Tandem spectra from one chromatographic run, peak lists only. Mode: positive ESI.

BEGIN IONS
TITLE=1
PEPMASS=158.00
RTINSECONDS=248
57.0708 2
60.9875 2
78.9978 14
97.0082 47
102.0919 4
106.9924 28
125.0028 100
139.0183 4
148.0185 4
158.0033 3
END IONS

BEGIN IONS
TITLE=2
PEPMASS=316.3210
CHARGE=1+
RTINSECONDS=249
57.0708 9
70.0659 5
71.0864 7
73.0566 1
85.1021 1
88.0764 10
106.0868 17
204.2186 1
298.1178 1
316.3214 100
END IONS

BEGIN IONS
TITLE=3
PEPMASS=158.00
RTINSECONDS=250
78.9978 14
97.0082 52
102.0920 3
106.9925 28
120.0239 2
125.0029 100
130.0082 2
139.0183 5
148.0186 4
158.0032 3
END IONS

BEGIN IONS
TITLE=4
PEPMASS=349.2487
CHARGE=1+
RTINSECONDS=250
69.0708 2
121.0887 1
122.0969 6
134.0967 23
148.1123 7
161.1195 2
190.1592 100
349.2490 34
END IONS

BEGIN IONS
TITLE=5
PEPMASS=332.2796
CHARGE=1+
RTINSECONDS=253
67.0551 58
69.0707 47
81.0707 46
93.0705 43
121.1015 54
135.1173 41
233.2265 90
261.2218 100
279.2316 56
297.2428 71
END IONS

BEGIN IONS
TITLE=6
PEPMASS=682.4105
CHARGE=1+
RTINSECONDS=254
55.9353 16
72.9380 17
90.9484 16
165.9718 14
333.1502 18
334.1581 39
351.1623 73
369.1735 18
513.2516 100
682.4121 81
END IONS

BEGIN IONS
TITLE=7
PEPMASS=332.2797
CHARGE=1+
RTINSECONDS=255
69.0708 43
81.0707 34
93.0706 37
121.1016 50
135.1172 38
233.2269 75
243.2103 32
261.2217 100
279.2318 60
297.2431 67
END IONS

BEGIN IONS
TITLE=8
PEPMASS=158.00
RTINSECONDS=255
57.0708 1
78.9977 15
97.0082 47
102.0919 4
106.9924 28
111.0238 1
125.0028 100
139.0183 4
148.0186 4
158.0031 3
END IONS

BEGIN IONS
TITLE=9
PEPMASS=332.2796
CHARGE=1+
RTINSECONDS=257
69.0707 66
79.0548 46
81.0705 45
95.0861 41
121.1016 60
135.1168 60
233.2265 90
261.2213 100
279.2322 55
297.2426 78
END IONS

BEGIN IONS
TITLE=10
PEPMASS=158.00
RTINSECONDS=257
78.9978 15
97.0082 48
102.0920 3
106.9925 27
120.0239 1
125.0029 100
130.0084 1
139.0183 4
148.0185 4
158.0031 3
END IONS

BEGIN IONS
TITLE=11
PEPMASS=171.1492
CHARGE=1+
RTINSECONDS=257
55.0552 13
72.0452 58
83.0863 18
89.0716 60
94.0613 2
97.0081 3
107.0864 2
126.9559 3
148.0187 5
171.1494 100
END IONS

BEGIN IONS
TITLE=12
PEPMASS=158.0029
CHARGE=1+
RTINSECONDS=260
60.9874 2
78.9977 15
97.0082 50
102.0921 4
106.9924 28
111.0238 1
125.0028 100
139.0184 4
148.0186 4
158.0033 2
END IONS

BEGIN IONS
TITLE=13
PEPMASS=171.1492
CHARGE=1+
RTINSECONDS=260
55.0552 8
72.0452 56
83.0863 14
89.0716 56
97.0082 4
120.0240 3
126.9557 3
144.9662 2
148.0183 6
171.1493 100
END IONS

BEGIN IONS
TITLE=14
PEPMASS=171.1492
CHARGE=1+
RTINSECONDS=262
55.0550 8
69.0706 4
72.0452 59
83.0862 15
89.0716 67
97.0081 5
120.0236 3
130.0082 3
148.0185 6
171.1493 100
END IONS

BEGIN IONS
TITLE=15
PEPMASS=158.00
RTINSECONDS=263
60.9875 2
78.9978 16
97.0082 49
102.0919 4
106.9924 27
125.0028 100
130.0082 3
139.0181 3
148.0186 3
158.0035 3
END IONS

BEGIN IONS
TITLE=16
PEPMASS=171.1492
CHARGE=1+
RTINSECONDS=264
55.0551 11
69.0706 3
72.0452 58
83.0862 14
89.0716 65
97.0082 6
126.9555 3
130.0084 3
148.0186 6
171.1494 100
END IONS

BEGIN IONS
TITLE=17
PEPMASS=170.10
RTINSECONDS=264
55.9353 6
65.0393 1
88.9688 3
92.0501 14
93.0579 23
114.9718 1
128.9510 25
128.9713 1
146.9616 24
170.0966 100
END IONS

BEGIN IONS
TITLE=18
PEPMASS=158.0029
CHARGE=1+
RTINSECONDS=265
78.9978 16
97.0082 48
102.0919 3
106.9925 28
120.0241 2
125.0028 100
130.0081 2
139.0181 4
148.0186 4
158.0033 2
END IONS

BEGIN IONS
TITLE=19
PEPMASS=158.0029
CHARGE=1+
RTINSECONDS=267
60.9876 2
78.9978 16
97.0082 53
102.0919 5
106.9924 29
125.0028 100
130.0082 2
139.0182 4
148.0187 4
158.0029 2
END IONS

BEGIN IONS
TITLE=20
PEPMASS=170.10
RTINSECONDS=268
55.9352 5
65.0394 1
88.9692 3
92.0501 14
93.0579 23
128.9510 23
146.9615 19
146.9818 2
153.0699 1
170.0966 100
END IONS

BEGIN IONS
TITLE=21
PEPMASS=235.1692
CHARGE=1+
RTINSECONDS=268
57.0708 17
86.9880 1
167.0559 1
179.1070 12
211.9283 1
217.1955 2
235.1694 100
END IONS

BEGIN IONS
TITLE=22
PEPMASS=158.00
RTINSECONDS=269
57.0708 2
78.9977 15
97.0082 52
102.0918 4
106.9924 29
125.0028 100
130.0083 2
139.0184 4
148.0188 4
158.0030 3
END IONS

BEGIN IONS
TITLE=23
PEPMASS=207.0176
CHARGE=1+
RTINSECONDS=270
55.0188 58
115.0217 13
115.9645 100
116.9723 35
133.9748 44
143.0163 80
156.9899 8
165.9917 10
175.0425 12
184.0017 31
END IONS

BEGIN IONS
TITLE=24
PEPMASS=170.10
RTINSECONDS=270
55.9353 5
88.9691 3
92.0501 12
93.0579 19
114.9718 1
128.9510 23
128.9712 2
146.9615 20
146.9817 2
170.0966 100
END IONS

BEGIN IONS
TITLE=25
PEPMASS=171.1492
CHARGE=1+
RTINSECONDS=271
55.0551 9
67.0858 3
69.0706 3
72.0452 56
83.0863 14
89.0716 58
97.0080 4
130.0081 3
148.0186 5
171.1493 100
END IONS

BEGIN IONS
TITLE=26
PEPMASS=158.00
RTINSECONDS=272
78.9978 15
97.0082 49
102.0917 4
106.9925 28
111.0239 2
125.0029 100
130.0083 2
139.0183 3
148.0187 4
158.0032 2
END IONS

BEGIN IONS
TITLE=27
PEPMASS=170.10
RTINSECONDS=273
55.9353 4
88.9689 2
92.0501 13
93.0579 20
114.9717 1
128.9510 20
146.9615 17
146.9815 2
153.0703 1
170.0965 100
END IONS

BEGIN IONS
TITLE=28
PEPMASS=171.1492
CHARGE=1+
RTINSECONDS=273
55.0551 7
67.0854 2
72.0452 56
83.0862 14
89.0716 56
93.0578 3
97.0081 4
126.9556 3
148.0183 5
171.1493 100
END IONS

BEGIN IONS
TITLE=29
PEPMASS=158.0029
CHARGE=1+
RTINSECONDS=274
57.0706 2
78.9977 16
97.0081 50
102.0918 5
106.9924 24
125.0028 100
130.0081 2
139.0184 4
148.0189 4
158.0032 3
END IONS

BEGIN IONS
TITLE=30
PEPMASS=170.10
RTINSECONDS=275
55.9353 4
66.9377 1
88.9690 2
92.0501 14
93.0579 23
114.9720 1
128.9510 19
146.9615 17
146.9805 3
170.0966 100
END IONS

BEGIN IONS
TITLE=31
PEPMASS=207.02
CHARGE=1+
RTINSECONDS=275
55.0187 59
115.0218 12
115.9645 100
116.9723 28
133.9749 44
143.0164 64
156.9909 4
165.9916 11
175.0419 7
184.0020 27
END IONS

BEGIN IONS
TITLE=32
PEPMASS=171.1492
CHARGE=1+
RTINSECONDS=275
55.0551 10
67.0838 3
69.0706 3
72.0452 54
83.0862 14
89.0716 58
97.0081 4
130.0081 2
148.0183 6
171.1493 100
END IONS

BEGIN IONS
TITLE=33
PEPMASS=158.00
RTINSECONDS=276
57.0709 2
78.9977 15
97.0082 51
102.0918 4
106.9924 31
125.0028 100
130.0083 2
139.0183 5
148.0185 4
158.0031 3
END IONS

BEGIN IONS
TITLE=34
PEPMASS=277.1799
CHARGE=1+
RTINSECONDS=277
57.0708 23
84.0688 1
123.0442 1
161.0961 1
179.1066 11
211.9080 1
219.1379 1
221.1162 1
235.1694 50
277.1799 100
END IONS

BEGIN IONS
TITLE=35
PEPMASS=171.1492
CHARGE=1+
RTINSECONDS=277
55.0551 9
69.0705 3
72.0452 62
83.0863 14
88.9531 3
89.0716 62
94.0610 3
97.0080 4
148.0186 5
171.1494 100
END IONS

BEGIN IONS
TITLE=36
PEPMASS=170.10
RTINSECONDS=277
55.9354 3
65.0393 2
88.9691 2
92.0501 13
93.0579 21
128.9510 19
146.9615 17
146.9815 2
153.0704 1
170.0965 100
END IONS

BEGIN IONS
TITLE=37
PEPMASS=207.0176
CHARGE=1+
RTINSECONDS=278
55.0187 58
115.0213 10
115.9644 100
116.9721 24
133.9749 42
143.0163 64
156.9904 3
165.9916 5
175.0424 4
184.0021 26
END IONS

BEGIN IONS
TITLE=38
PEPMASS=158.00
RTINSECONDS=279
57.0708 2
78.9977 14
97.0082 55
102.0916 5
106.9924 27
125.0028 100
130.0080 2
139.0190 3
148.0188 4
158.0029 2
END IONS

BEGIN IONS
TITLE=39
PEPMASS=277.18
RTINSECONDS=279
55.0770 2
57.0708 20
74.9615 1
116.8793 1
179.1070 13
235.1694 44
277.1801 100
END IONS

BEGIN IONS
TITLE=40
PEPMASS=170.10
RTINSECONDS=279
55.9352 3
65.0394 1
67.0152 1
88.9689 2
92.0501 13
93.0579 19
128.9510 16
146.9614 14
146.9816 2
170.0965 100
END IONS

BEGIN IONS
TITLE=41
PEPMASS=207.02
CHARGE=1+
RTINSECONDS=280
55.0187 46
115.0217 11
115.9645 100
116.9722 28
133.9748 45
143.0163 56
156.9911 10
165.9913 9
175.0426 5
184.0016 26
END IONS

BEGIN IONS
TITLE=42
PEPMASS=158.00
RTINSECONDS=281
57.0707 2
74.9382 2
78.9977 14
97.0081 49
102.0916 5
106.9924 29
125.0028 100
139.0186 3
148.0184 4
158.0031 3
END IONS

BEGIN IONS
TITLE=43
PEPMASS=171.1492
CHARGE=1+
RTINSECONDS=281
55.0552 10
65.9545 6
69.0705 3
72.0452 59
83.0863 13
89.0716 60
94.0611 1
97.0081 4
148.0186 3
171.1494 100
END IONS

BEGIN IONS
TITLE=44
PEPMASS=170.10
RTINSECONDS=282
55.9352 3
65.0394 1
88.9690 2
92.0501 13
93.0579 19
114.9718 1
128.9510 16
146.9615 15
146.9817 2
170.0965 100
END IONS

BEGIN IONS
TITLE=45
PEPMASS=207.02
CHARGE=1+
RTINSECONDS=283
55.0188 45
115.0214 10
115.9645 100
116.9723 23
133.9748 43
143.0162 59
156.9909 11
165.9911 5
175.0427 4
184.0016 29
END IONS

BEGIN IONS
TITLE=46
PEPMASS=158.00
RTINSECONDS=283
57.0709 2
78.9977 17
97.0082 51
102.0920 7
106.9924 29
125.0028 100
130.0082 1
139.0179 5
148.0184 4
158.0028 3
END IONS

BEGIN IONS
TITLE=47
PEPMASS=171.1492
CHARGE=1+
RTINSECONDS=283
55.0551 11
65.9530 3
69.0705 3
72.0452 61
83.0862 16
89.0716 67
97.0080 4
144.9664 3
148.0183 3
171.1493 100
END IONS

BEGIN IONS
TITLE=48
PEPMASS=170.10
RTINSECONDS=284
55.9352 3
67.0139 1
88.9692 2
92.0500 13
93.0579 21
114.9716 1
128.9510 14
146.9614 13
146.9815 2
170.0965 100
END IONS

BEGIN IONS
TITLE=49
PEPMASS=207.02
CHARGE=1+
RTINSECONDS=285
55.0187 43
102.9569 4
115.0217 11
115.9645 100
116.9722 30
133.9748 46
143.0164 53
156.9908 4
165.9911 11
184.0015 27
END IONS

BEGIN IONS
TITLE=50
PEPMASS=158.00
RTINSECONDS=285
57.0708 3
78.9978 15
97.0082 53
102.0919 7
106.9925 30
120.0239 2
125.0028 100
139.0186 5
148.0181 4
158.0033 2
END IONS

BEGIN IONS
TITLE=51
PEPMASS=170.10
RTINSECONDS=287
55.9354 2
65.0393 1
88.9690 2
92.0501 13
93.0579 19
114.9717 1
128.9510 13
146.9615 11
146.9811 2
170.0965 100
END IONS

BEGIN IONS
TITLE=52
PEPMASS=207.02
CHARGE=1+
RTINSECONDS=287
55.0187 41
115.0214 6
115.9644 100
116.9721 28
133.9748 47
143.0163 51
156.9908 4
165.9911 10
175.0424 7
184.0012 28
END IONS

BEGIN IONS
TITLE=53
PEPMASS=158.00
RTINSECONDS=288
57.0707 2
78.9977 16
97.0081 55
102.0917 8
106.9924 29
125.0028 100
130.0083 2
139.0183 4
148.0188 3
158.0030 3
END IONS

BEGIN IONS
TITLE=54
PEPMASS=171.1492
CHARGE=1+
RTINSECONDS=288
55.0552 10
65.9532 6
69.0707 2
72.0452 57
83.0863 16
89.0716 61
94.0610 3
97.0080 3
148.0184 3
171.1493 100
END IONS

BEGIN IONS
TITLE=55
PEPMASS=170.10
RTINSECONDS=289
55.9353 4
65.0392 1
70.9586 1
88.9692 2
92.0501 14
93.0579 21
128.9511 14
146.9616 13
153.0700 1
170.0965 100
END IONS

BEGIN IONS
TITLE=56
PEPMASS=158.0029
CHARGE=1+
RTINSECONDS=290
57.0706 3
74.9386 2
78.9978 17
97.0082 48
102.0919 7
106.9925 31
125.0028 100
139.0181 4
148.0187 5
158.0033 3
END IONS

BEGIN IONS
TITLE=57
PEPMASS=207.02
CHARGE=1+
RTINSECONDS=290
55.0188 32
115.0214 7
115.9645 100
116.9724 28
133.9750 45
143.0163 42
156.9906 8
165.9908 10
175.0422 4
184.0016 27
END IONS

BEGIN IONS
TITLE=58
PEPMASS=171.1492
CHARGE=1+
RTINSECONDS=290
55.0551 11
65.9542 6
69.0706 3
72.0452 57
83.0863 14
89.0716 61
94.0612 3
97.0080 3
148.0185 4
171.1493 100
END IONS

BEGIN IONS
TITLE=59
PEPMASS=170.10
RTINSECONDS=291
55.9353 4
65.0392 1
88.9689 2
92.0500 12
93.0579 21
114.9718 1
128.9509 13
146.9615 12
146.9814 1
170.0965 100
END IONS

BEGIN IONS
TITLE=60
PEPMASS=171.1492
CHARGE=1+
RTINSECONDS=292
55.0551 12
69.0704 1
72.0452 64
83.0862 15
89.0716 60
93.0579 3
94.0612 1
97.0081 4
148.0186 3
171.1493 100
END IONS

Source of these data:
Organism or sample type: Cladosporium herbarum
Acquired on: Q Exactive Plus
Preparation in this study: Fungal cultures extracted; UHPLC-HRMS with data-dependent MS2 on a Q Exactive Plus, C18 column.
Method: UHPLC-HRMS ddMS2 C18 Q Exactive Plus
Study: environmental fungi dataset 01
Keywords: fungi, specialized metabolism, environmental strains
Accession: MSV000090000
